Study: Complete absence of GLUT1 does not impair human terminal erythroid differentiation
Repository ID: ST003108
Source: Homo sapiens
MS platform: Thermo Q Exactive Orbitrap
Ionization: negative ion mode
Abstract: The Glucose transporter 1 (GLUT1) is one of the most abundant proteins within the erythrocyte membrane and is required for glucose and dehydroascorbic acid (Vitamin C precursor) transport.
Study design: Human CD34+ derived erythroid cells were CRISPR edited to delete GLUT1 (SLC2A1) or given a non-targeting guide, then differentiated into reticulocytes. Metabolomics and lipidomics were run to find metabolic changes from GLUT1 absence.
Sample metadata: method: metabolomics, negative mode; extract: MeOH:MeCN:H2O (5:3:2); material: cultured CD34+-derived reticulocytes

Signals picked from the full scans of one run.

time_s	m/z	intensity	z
36	226.8157	2.4e5	-
36	145.0606	2.2e5	-
36	119.9456	1.8e5	-
36	224.8187	1.7e5	-
36	336.7883	1.7e5	-
36	294.8035	1.6e5	-
36	187.9901	1.2e5	-
36	334.7920	8.4e4	-
36	168.8565	8.1e4	-
37	215.0321	1.6e7	1
37	89.0228	7.6e6	1
37	102.9553	3.1e6	-
37	104.9523	1.1e6	-
37	269.0877	6.8e5	-
37	328.0584	4.8e5	-
37	302.8741	4.7e5	-
37	300.8770	4.6e5	-
37	256.9339	4.5e5	-
37	316.8896	4.4e5	-
37	242.9181	4.3e5	-
37	167.0199	4.3e5	-
37	232.8893	4.1e5	-
37	220.8705	4.1e5	-
37	218.8734	4.1e5	-
37	234.8863	4.0e5	-
37	324.9215	3.7e5	-
37	160.9143	3.6e5	-
37	338.9370	3.6e5	-
37	174.9300	3.2e5	-
37	244.9152	2.9e5	-
37	164.9559	2.8e5	-
37	288.8586	2.6e5	-
37	258.9310	2.6e5	-
37	162.9114	2.4e5	-
37	310.9059	2.1e5	-
37	312.9029	1.8e5	-
37	308.8193	1.7e5	-
37	228.9024	1.7e5	-
37	244.8973	1.5e5	-
37	230.8995	1.5e5	-
